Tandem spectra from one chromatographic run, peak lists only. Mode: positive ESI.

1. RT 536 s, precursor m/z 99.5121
78.9974, 149
82.9970, 119
83.9958, 112
87.0026, 155
88.0036, 999
88.9140, 57
88.9655, 61
90.9345, 50
94.0289, 50
96.0107, 299
97.0092, 669
98.0048, 272

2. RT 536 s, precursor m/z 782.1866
75.0436, 123
164.9556, 174
223.0638, 250
225.0401, 209
227.0379, 127
282.0553, 140
285.0089, 217
299.0639, 158
355.0678, 183
356.0682, 150
357.0662, 254
358.0620, 135
371.1033, 244
372.0989, 164
373.1066, 159
446.1245, 132
693.9852, 315
782.1894, 999

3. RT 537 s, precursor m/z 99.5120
77.9982, 132
78.9994, 191
79.0169, 48
79.9957, 56
81.0581, 59
83.0417, 54
83.0855, 61
83.9924, 67
87.0034, 306
88.0033, 468
88.0239, 107
89.0021, 147
96.0100, 172
97.0089, 999
98.0070, 314

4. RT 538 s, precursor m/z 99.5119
78.0007, 146
78.9981, 268
83.9947, 113
84.9909, 100
88.0041, 116
89.0004, 231
96.0077, 88
97.0101, 999

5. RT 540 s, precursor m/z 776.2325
149.0459, 178
191.0000, 193
207.0330, 284
223.0634, 446
225.0441, 676
267.0005, 468
281.0515, 386
285.0103, 386
297.0842, 194
299.0626, 837
355.0702, 555
356.0693, 243
359.0317, 300
371.1030, 999
372.1012, 247
429.0910, 303
445.1218, 301
693.9939, 179

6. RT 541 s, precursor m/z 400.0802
101.0903, 672
109.0656, 470
142.0324, 344
188.9780, 378
191.0024, 378
199.0753, 630
206.9809, 520
222.0183, 378
223.0639, 428
224.0623, 596
241.1801, 420
260.0400, 369
262.9854, 336
289.0526, 554
297.0576, 436
299.1655, 999
367.3697, 394
400.0807, 831

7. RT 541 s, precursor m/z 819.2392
147.0677, 219
149.0444, 484
167.0553, 345
207.0351, 308
225.0447, 327
267.0019, 388
281.0533, 250
282.0512, 210
285.0110, 420
299.0650, 999
341.0238, 215
355.0728, 527
356.0703, 246
357.0743, 290
359.0261, 281
371.1023, 670
429.0888, 327
503.1062, 299

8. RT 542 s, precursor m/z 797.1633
125.0622, 228
157.1003, 233
162.1362, 228
193.0958, 295
213.1112, 238
225.0404, 247
245.1364, 224
248.2481, 219
267.1425, 285
283.2602, 361
299.0705, 347
357.0658, 252
467.8862, 228
525.4501, 323
612.9078, 371
702.0536, 252
795.5291, 238
797.1572, 999

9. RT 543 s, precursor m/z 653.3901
81.0684, 40
87.0447, 43
107.0861, 45
117.0901, 42
121.1035, 44
149.0526, 45
188.9732, 47
262.9385, 50
264.2691, 95
282.2823, 41
318.1794, 49
337.1011, 104
338.1204, 59
390.8529, 39
485.2419, 39
611.3038, 42
651.6896, 56
653.3856, 999

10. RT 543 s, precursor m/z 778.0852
166.1260, 51
223.9373, 78
244.9188, 52
245.9392, 75
281.0561, 82
285.0053, 65
297.0860, 85
299.0605, 105
317.9356, 70
355.0726, 95
356.0738, 92
359.0305, 55
371.1028, 70
429.0873, 53
445.1220, 95
693.9936, 999
694.9984, 130
736.0352, 230

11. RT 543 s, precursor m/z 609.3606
86.0947, 68
123.0490, 72
172.1223, 83
183.0639, 80
183.1461, 77
186.1255, 72
204.0881, 64
236.9883, 71
270.0851, 72
283.9543, 62
293.1003, 71
293.2888, 62
295.1468, 62
342.8831, 72
354.8666, 72
464.1900, 72
606.4112, 87
609.3661, 999

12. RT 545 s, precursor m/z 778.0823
192.9937, 66
216.9538, 79
223.0604, 91
225.9291, 138
228.9095, 86
233.9858, 81
265.0160, 71
297.9290, 136
298.0866, 64
317.9362, 119
355.0757, 195
371.0783, 69
429.9564, 86
561.9779, 118
659.1338, 123
693.9922, 999
736.0369, 219
737.0327, 89

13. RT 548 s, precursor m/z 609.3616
111.0079, 55
135.0814, 48
143.0414, 45
155.0687, 44
183.0985, 50
184.8833, 51
294.1772, 56
299.2997, 42
315.1736, 42
337.1070, 52
351.2651, 43
355.1735, 45
360.2469, 103
371.1685, 58
527.9868, 42
606.4337, 75
606.6821, 43
609.3646, 999

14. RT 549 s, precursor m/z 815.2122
148.0664, 337
149.0462, 536
167.9376, 205
225.0499, 453
239.0966, 731
240.0984, 275
267.0013, 228
281.0523, 437
282.0481, 208
283.2636, 222
285.0116, 407
299.0611, 999
344.9758, 205
355.0744, 800
356.0723, 367
420.9917, 169
505.0941, 165
729.9736, 450

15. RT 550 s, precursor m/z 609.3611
99.0802, 39
108.0567, 40
115.9649, 51
143.1082, 43
157.0752, 34
165.1208, 37
244.0406, 38
256.2318, 43
267.9996, 44
277.1802, 36
296.2010, 53
307.1666, 54
337.2293, 37
386.7383, 35
393.3635, 48
495.4097, 39
607.3972, 58
609.3625, 999

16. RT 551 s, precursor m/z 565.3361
133.0896, 40
190.9009, 36
220.0983, 50
279.8726, 39
281.2968, 37
282.2754, 56
283.2885, 117
299.3014, 48
310.3129, 172
311.3167, 37
327.3389, 41
337.1012, 47
392.8020, 39
483.1077, 41
519.3263, 53
548.3521, 40
563.5682, 43
565.3339, 999

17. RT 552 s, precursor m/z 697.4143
95.0844, 53
207.0398, 72
207.1023, 54
223.0700, 53
225.0429, 66
238.9093, 54
243.2178, 54
251.0000, 54
274.8423, 60
295.1036, 60
297.1786, 82
337.1023, 118
340.9669, 73
355.0821, 87
423.3026, 53
451.0341, 85
666.2384, 63
697.4180, 999

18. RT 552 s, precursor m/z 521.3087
149.0435, 90
181.9835, 55
192.9991, 55
207.0341, 131
209.0176, 99
223.0631, 147
225.0411, 169
240.1216, 75
267.0027, 85
290.8260, 63
298.3362, 78
299.0641, 284
326.9666, 89
417.0359, 61
435.2976, 59
518.3791, 69
518.4420, 69
521.3115, 999

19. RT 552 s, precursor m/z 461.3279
118.0845, 122
190.9993, 393
192.0040, 167
193.0136, 452
194.0160, 127
207.0372, 434
209.0126, 290
211.0261, 452
223.0600, 125
225.0435, 999
227.0217, 881
228.0434, 151
229.0056, 160
232.0797, 120
283.0292, 139
333.1522, 108
459.3364, 148
461.3347, 971

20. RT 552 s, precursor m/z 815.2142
125.1339, 124
149.0444, 180
167.0543, 163
221.0900, 165
239.0925, 241
267.0002, 272
281.0547, 145
285.0191, 270
299.0606, 519
300.0652, 136
324.9832, 145
326.9681, 126
344.9747, 226
355.0739, 999
356.0699, 218
359.0262, 174
415.0132, 121
729.9775, 222

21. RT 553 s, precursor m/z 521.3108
121.0172, 83
135.0474, 59
147.0657, 93
153.0032, 66
172.0184, 80
193.0175, 71
209.0126, 77
223.0652, 278
225.0470, 109
237.1848, 60
281.0230, 56
283.0440, 56
299.0606, 271
301.0613, 71
367.1972, 63
461.3363, 92
476.4085, 80
521.3118, 999

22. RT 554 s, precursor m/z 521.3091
131.0007, 107
158.9285, 93
167.0548, 85
223.0668, 95
224.0694, 177
225.0462, 206
227.0342, 102
248.9916, 83
283.0512, 112
299.0628, 270
301.0645, 93
302.0641, 95
318.0270, 90
345.9693, 80
361.0225, 78
415.0309, 161
461.3006, 97
521.3093, 999

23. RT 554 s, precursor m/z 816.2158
149.0455, 233
167.0569, 227
207.0320, 261
209.0126, 124
221.0854, 269
225.0435, 127
239.0967, 466
240.0976, 171
281.0544, 296
283.2622, 173
285.0052, 194
299.0635, 677
345.9779, 123
355.0713, 999
356.0696, 338
359.0346, 146
400.9871, 192
429.0950, 168

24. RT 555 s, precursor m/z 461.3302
84.9369, 82
123.0411, 129
169.0471, 82
191.0030, 161
193.0195, 335
194.0175, 215
195.0013, 106
207.0336, 129
208.0331, 116
209.0123, 394
211.0280, 580
212.0321, 116
225.0431, 999
225.0704, 100
227.0217, 615
228.9968, 90
257.9031, 92
461.3323, 972

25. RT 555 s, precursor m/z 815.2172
147.0668, 412
149.0459, 553
167.0564, 240
221.0846, 270
225.0439, 302
239.0961, 716
266.9973, 362
268.9805, 201
281.0509, 313
285.0091, 337
299.0663, 797
355.0739, 999
356.0698, 516
359.0288, 414
360.0319, 197
415.0429, 212
503.1174, 184
729.9788, 454

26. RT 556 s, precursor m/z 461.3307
133.0117, 128
191.0027, 351
193.0167, 582
194.0214, 138
195.0128, 103
207.0320, 280
209.0085, 499
210.0204, 125
211.0269, 792
212.0278, 113
223.0679, 136
225.0449, 619
226.0364, 175
227.0221, 999
228.0244, 189
300.0677, 103
459.3244, 212
461.3279, 915

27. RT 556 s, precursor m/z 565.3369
181.1606, 43
199.0929, 62
209.0557, 41
258.8454, 66
277.1613, 43
281.2943, 56
282.2789, 124
284.2975, 51
299.3070, 108
308.3021, 63
309.3281, 59
310.3174, 66
311.3076, 57
315.1328, 47
325.3344, 58
328.3389, 51
453.2148, 88
565.3349, 999

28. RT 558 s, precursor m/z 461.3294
137.0589, 131
151.0238, 152
191.0073, 133
193.0169, 430
207.0309, 411
209.0130, 648
210.0100, 150
211.0279, 999
223.0635, 220
225.0440, 759
227.0208, 692
229.0213, 223
265.9945, 140
299.0635, 131
377.2226, 116
459.3116, 138
459.3454, 189
461.3301, 827

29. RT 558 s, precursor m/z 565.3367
98.0628, 51
143.1060, 74
183.1037, 91
195.0658, 52
261.1145, 55
263.2372, 56
271.1529, 63
282.2826, 414
283.2835, 82
298.3452, 69
300.2640, 66
309.3230, 98
310.3139, 331
318.1047, 63
327.3435, 55
401.2214, 57
563.3336, 80
565.3351, 999

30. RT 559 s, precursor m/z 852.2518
212.9137, 79
223.0648, 131
225.0456, 131
245.9369, 137
267.0032, 112
281.0491, 91
285.0108, 217
299.0602, 204
319.9315, 80
355.0704, 366
356.0700, 138
359.0302, 83
371.1036, 370
372.0979, 132
445.1230, 153
675.9794, 105
807.9996, 999
808.9996, 273

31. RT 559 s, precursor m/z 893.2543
149.0474, 475
167.0549, 320
221.0811, 293
223.0628, 362
225.0435, 303
265.0223, 282
281.0498, 293
285.0071, 365
299.0627, 940
300.0599, 279
301.0619, 344
355.0712, 999
356.0735, 861
357.0720, 351
359.0318, 420
371.1032, 623
372.1053, 310
429.0911, 744

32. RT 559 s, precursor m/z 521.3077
123.0805, 118
171.0145, 93
174.9543, 82
184.8872, 113
190.9956, 88
207.0336, 170
209.0144, 93
223.0628, 173
225.0436, 183
227.0211, 77
239.0983, 103
267.0014, 105
282.0511, 73
283.0266, 82
299.0612, 111
301.0577, 110
345.9891, 76
521.3096, 999

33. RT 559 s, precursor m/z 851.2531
207.0329, 119
223.0637, 111
225.0441, 302
245.9373, 180
267.0001, 207
281.0536, 192
285.0110, 260
299.0612, 179
355.0716, 265
356.0730, 121
357.0669, 130
359.0312, 129
371.1013, 414
372.1028, 146
445.1240, 168
675.9876, 215
808.0006, 999
809.0010, 158

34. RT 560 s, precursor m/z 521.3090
167.0617, 94
190.9984, 66
207.0348, 67
209.0127, 55
211.0237, 59
223.0657, 326
224.0656, 65
225.0438, 135
227.0392, 58
265.0185, 57
267.0098, 55
281.0547, 58
299.0632, 324
301.0597, 79
415.0423, 60
461.3262, 59
462.3351, 65
521.3091, 999

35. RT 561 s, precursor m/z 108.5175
75.9440, 152
77.9976, 258
81.0650, 171
82.9967, 114
86.0087, 198
87.0025, 999
88.0061, 376
89.0055, 198
89.9054, 80
91.9033, 91
95.0089, 125
96.0095, 589
97.0087, 425
97.9889, 106
98.8539, 53
98.9513, 87
105.0110, 194
106.0170, 315

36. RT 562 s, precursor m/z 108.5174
77.0013, 107
77.9976, 121
82.9997, 67
87.0034, 999
88.0029, 67
89.9043, 42
90.9481, 49
95.0072, 51
96.0097, 754
97.0103, 181
104.0188, 41
106.0144, 101

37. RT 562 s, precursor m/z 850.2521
149.0446, 174
207.0324, 177
223.0635, 230
225.0444, 340
267.0019, 327
281.0524, 221
285.0101, 297
299.0626, 461
300.0625, 186
355.0709, 758
356.0703, 241
357.0672, 263
371.1010, 893
372.1019, 259
429.0888, 291
445.1226, 365
446.1247, 166
808.0001, 999

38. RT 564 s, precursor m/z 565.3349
139.0456, 51
161.0969, 39
162.1367, 41
168.1235, 50
195.0871, 47
282.2813, 193
283.2911, 44
284.2917, 51
284.9759, 49
298.3440, 73
299.2994, 45
309.3325, 101
310.3073, 161
311.3149, 95
316.0486, 53
327.3415, 77
562.3791, 47
565.3368, 999

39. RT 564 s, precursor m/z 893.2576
149.0452, 333
207.0320, 227
223.0683, 293
225.0439, 262
239.0942, 235
266.9966, 332
281.0522, 241
285.0080, 338
299.0638, 491
355.0721, 999
356.0801, 227
359.0312, 399
371.1033, 444
372.1034, 224
429.0885, 376
431.0856, 180
445.1178, 227
503.1081, 154

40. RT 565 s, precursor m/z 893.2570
149.0438, 256
207.0330, 230
223.0660, 437
225.0434, 525
266.9997, 500
281.0517, 294
285.0107, 679
299.0620, 534
300.0612, 223
341.0156, 352
355.0714, 999
356.0734, 318
357.0684, 223
359.0305, 427
360.0273, 226
371.1012, 773
429.0865, 218
445.1233, 402

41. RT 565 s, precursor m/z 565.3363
109.1011, 50
117.0910, 65
141.0584, 38
153.0882, 50
155.0294, 47
173.0522, 39
182.9879, 46
246.2241, 37
263.2022, 46
281.2956, 62
282.2791, 135
283.2825, 58
299.3056, 39
309.3270, 54
310.3117, 170
327.3364, 82
453.2257, 41
565.3375, 999

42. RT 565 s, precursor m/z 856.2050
223.0645, 658
225.0437, 575
281.0514, 775
283.0295, 363
285.0102, 448
299.0632, 782
300.0620, 518
301.0613, 436
355.0700, 585
356.0686, 498
357.0697, 790
361.0295, 371
371.1044, 524
372.1040, 570
373.0988, 999
431.0889, 356
447.1207, 433
856.2154, 700

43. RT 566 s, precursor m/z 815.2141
147.0649, 173
149.0448, 348
167.0560, 196
207.0322, 110
221.0849, 145
225.0429, 282
239.0963, 401
266.9995, 263
281.0512, 195
283.0293, 126
285.0110, 157
299.0638, 593
300.0628, 168
324.9888, 113
344.9762, 140
355.0712, 999
356.0739, 265
359.0282, 151

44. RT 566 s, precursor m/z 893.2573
149.0440, 192
207.0316, 262
223.0617, 278
225.0422, 442
265.0182, 197
267.0006, 312
281.0515, 286
285.0104, 627
299.0620, 680
355.0716, 999
356.0724, 411
357.0706, 238
359.0268, 328
371.1024, 713
372.1079, 207
429.0909, 256
430.0948, 223
445.1204, 264

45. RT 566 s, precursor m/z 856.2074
223.0662, 572
225.0422, 694
267.0010, 589
281.0497, 397
287.0073, 440
299.0623, 902
300.0648, 546
301.0612, 423
355.0708, 927
356.0702, 685
357.0697, 817
361.0285, 342
371.1039, 549
372.1039, 999
373.1007, 763
431.0861, 411
447.1213, 439
856.2020, 794

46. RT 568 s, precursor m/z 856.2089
149.0449, 327
207.0338, 318
225.0442, 587
267.0022, 393
281.0533, 392
285.0094, 347
299.0632, 668
300.0630, 421
301.0625, 489
355.0708, 788
356.0724, 577
357.0695, 999
358.0690, 322
371.1030, 672
372.1025, 805
373.1025, 848
447.1214, 515
856.2083, 815

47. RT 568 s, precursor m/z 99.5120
75.9239, 99
77.9973, 96
83.0212, 168
83.9950, 105
87.0035, 274
88.0037, 818
88.0271, 132
89.0003, 112
95.9965, 46
97.0099, 999

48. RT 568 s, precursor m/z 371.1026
91.0560, 225
109.0987, 231
119.0900, 178
123.1236, 225
131.0784, 168
135.1132, 151
205.1726, 151
242.9386, 178
266.9997, 406
268.9726, 164
275.6940, 178
285.0128, 999
299.0749, 181
313.3036, 258
355.0669, 228
356.0641, 215
369.2633, 372
369.4287, 355

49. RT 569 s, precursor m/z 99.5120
78.9987, 83
79.9949, 58
80.9725, 61
83.0841, 100
87.0037, 231
88.0045, 732
89.0009, 213
94.0011, 63
96.0110, 204
97.0090, 999
98.0050, 176

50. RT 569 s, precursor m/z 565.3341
91.0520, 54
155.0379, 54
175.1513, 56
216.0610, 65
227.1236, 55
258.0962, 74
281.2902, 57
282.2807, 287
300.3082, 70
308.2938, 53
310.2879, 84
310.3110, 109
338.1176, 76
560.0914, 68
562.3986, 82
563.5250, 62
563.5531, 56
565.3359, 999

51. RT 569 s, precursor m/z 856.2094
149.0443, 451
207.0336, 366
223.0651, 522
225.0503, 370
266.9990, 477
281.0503, 446
285.0110, 761
299.0590, 687
301.0590, 452
355.0724, 810
356.0736, 642
357.0665, 658
371.1039, 622
372.1021, 439
373.0988, 667
431.0885, 440
447.1202, 373
856.2076, 999

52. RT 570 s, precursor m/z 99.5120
83.9963, 66
87.0044, 235
88.0032, 388
89.0024, 178
96.0129, 52
97.0101, 999
98.0066, 128

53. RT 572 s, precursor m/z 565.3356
125.0137, 38
151.1111, 40
203.9846, 35
207.1261, 40
225.0361, 46
227.0921, 40
276.2723, 37
281.2919, 73
282.2790, 154
299.3071, 53
307.1321, 41
308.2975, 70
309.3323, 53
310.3085, 128
327.3311, 47
453.2072, 46
563.3826, 95
565.3361, 999

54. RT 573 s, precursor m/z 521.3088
123.0417, 83
123.0813, 74
147.0659, 111
180.9661, 63
191.0015, 122
205.0159, 106
207.0297, 118
209.0171, 71
223.0674, 294
224.0648, 59
225.0438, 330
226.0415, 135
277.1399, 78
281.0500, 170
282.0491, 67
299.0620, 561
300.0609, 97
521.3110, 999

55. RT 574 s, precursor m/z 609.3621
75.0464, 42
83.0861, 53
117.0706, 51
137.1228, 42
172.8927, 44
185.0065, 46
243.0872, 64
247.2429, 75
265.2532, 104
283.2576, 67
285.0246, 43
297.2817, 42
310.3011, 55
324.2889, 73
337.0998, 49
512.8517, 42
606.4146, 67
609.3591, 999

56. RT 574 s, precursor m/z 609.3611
93.0687, 66
95.0842, 58
97.0982, 44
101.0592, 50
121.0984, 53
123.0418, 44
123.0801, 46
149.1346, 75
167.1419, 49
247.2432, 56
265.2536, 131
297.2831, 198
324.2974, 58
563.5531, 57
606.4418, 57
607.5706, 59
607.6375, 44
609.3589, 999

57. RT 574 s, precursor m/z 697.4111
85.0994, 59
111.1186, 50
115.0745, 49
125.0958, 68
139.0324, 44
149.0595, 59
161.1350, 46
199.0625, 53
244.2163, 44
255.1334, 48
271.0175, 44
271.1521, 68
287.1403, 53
324.9817, 55
443.2683, 51
468.1136, 44
559.0721, 47
697.4159, 999

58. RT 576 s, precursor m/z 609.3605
83.0856, 79
85.0994, 56
87.0402, 45
97.0993, 45
101.0574, 39
111.0821, 54
121.0989, 37
135.1164, 120
149.1303, 45
150.1347, 51
177.1591, 40
247.2426, 176
265.2541, 162
297.2795, 205
298.2893, 56
593.3429, 48
606.4073, 37
609.3642, 999

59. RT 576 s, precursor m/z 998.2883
221.0851, 369
223.0646, 425
225.0423, 690
226.0446, 354
266.9988, 562
268.9796, 518
281.0516, 603
285.0121, 636
299.0618, 960
341.0169, 259
355.0713, 993
356.0766, 598
359.0303, 526
371.0998, 999
372.0988, 280
373.1054, 303
429.0863, 728
445.1203, 666

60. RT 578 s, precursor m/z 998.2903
149.0461, 225
223.0640, 262
225.0446, 514
266.9958, 372
281.0493, 456
285.0105, 435
299.0637, 462
355.0695, 884
356.0730, 257
359.0204, 192
371.1068, 999
372.0971, 241
374.1117, 190
429.0836, 363
430.0992, 255
445.1206, 395
446.1360, 189
447.1197, 196

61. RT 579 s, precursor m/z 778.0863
221.2011, 62
223.9359, 68
225.0378, 71
225.9304, 143
226.9140, 98
234.9639, 90
243.9439, 125
245.9370, 68
287.0072, 58
299.0642, 77
317.9388, 107
409.9481, 86
429.9528, 72
449.9541, 127
561.9643, 184
693.9904, 999
695.0011, 92
736.0415, 215

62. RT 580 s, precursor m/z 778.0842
225.9325, 56
246.9206, 49
355.0690, 61
429.9493, 83
449.9564, 41
693.9920, 999
694.9952, 132
695.9850, 55
736.0417, 211
737.0424, 42
775.5759, 47

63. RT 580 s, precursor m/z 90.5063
78.9981, 813
84.4978, 999
84.9458, 767
88.0027, 372

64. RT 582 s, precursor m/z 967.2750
147.0630, 208
149.0443, 344
223.0617, 178
225.0432, 220
239.0983, 231
267.0018, 298
268.9830, 214
281.0512, 168
285.0102, 617
295.1058, 168
299.0675, 468
300.0619, 273
355.0703, 999
356.0632, 166
357.0699, 176
359.0304, 304
371.0988, 340
429.0877, 313

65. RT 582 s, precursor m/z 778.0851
153.9835, 76
162.9662, 75
185.9492, 113
225.9296, 185
226.0465, 93
227.9315, 90
236.9588, 76
243.9403, 118
246.9141, 213
346.0035, 118
429.9364, 75
449.9637, 103
480.0190, 87
541.9708, 80
693.9908, 999
694.9897, 234
695.9824, 92
775.5484, 96

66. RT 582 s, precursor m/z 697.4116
135.1168, 51
163.1416, 52
191.0905, 46
196.0335, 49
199.0187, 44
225.0435, 100
227.0238, 55
271.1417, 55
283.0370, 51
287.1194, 77
299.0728, 51
337.1144, 54
371.0547, 50
373.0818, 57
664.9565, 44
694.4666, 57
695.3463, 51
697.4161, 999

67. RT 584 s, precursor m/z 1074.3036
149.0442, 199
207.0330, 332
223.0652, 471
225.0439, 352
239.0965, 207
267.0005, 411
281.0508, 445
285.0105, 611
299.0656, 509
300.0641, 279
355.0704, 999
356.0734, 289
359.0296, 508
371.1020, 938
372.1013, 267
373.0994, 197
429.0919, 306
445.1201, 483

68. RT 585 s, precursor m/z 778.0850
83.0841, 41
162.9600, 49
228.9116, 75
243.9403, 54
244.9256, 41
245.9369, 64
265.0159, 53
277.2141, 54
317.9350, 41
409.9462, 49
449.9570, 51
541.9612, 73
581.9752, 60
693.9888, 999
694.9942, 290
736.0361, 233
737.0424, 69

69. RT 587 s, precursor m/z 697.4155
86.0994, 96
118.0882, 57
139.0051, 57
153.0944, 54
172.0378, 54
191.9751, 105
209.0070, 56
249.9896, 83
253.8407, 55
283.0287, 71
299.0623, 88
329.9502, 54
337.1002, 136
351.1767, 58
482.9742, 58
693.9918, 63
695.2158, 63
697.4136, 999

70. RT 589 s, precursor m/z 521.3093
149.0430, 112
164.0760, 65
167.0578, 61
170.0585, 57
190.9951, 89
207.0356, 85
209.0156, 58
223.0666, 114
225.0433, 128
228.0220, 62
281.0512, 108
299.0596, 142
299.3495, 57
359.0249, 60
474.1801, 75
501.1639, 58
519.3190, 65
521.3098, 999

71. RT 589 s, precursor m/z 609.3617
81.0696, 56
102.9487, 51
125.0232, 65
161.1100, 63
197.0840, 55
218.0681, 58
236.1358, 59
265.2592, 62
271.1263, 58
278.0196, 56
294.1449, 54
308.2944, 60
341.1683, 59
399.0921, 53
440.9717, 61
497.2336, 62
606.4260, 82
609.3600, 999

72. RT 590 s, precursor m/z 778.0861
210.9230, 71
211.0345, 51
215.9669, 60
225.9322, 56
243.9374, 53
245.9412, 75
297.9359, 102
298.9112, 46
315.9402, 67
317.9371, 106
318.9229, 55
429.9525, 47
541.9567, 59
561.9649, 109
693.9911, 999
694.9940, 159
736.0363, 248
778.0928, 74

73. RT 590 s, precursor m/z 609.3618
118.0859, 48
135.1170, 69
137.0591, 47
139.0376, 51
145.1205, 47
219.0241, 44
239.0936, 41
266.2547, 61
271.1142, 113
301.0275, 46
307.1807, 41
314.2639, 42
357.0683, 49
372.9096, 48
375.2159, 57
571.3230, 51
606.4134, 70
609.3599, 999

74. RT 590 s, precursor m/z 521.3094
109.1027, 107
149.0449, 109
207.0376, 65
222.0849, 61
223.0688, 87
225.0432, 113
246.9218, 80
248.9877, 115
266.9932, 144
283.0479, 101
299.0663, 172
341.2359, 68
380.9950, 64
414.6877, 62
415.0417, 122
476.4070, 61
519.3238, 68
521.3066, 999

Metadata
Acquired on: maXis
This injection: run type: blank
Project: CMI - UVA Fecal Metabolomics 10.11.2018
Repository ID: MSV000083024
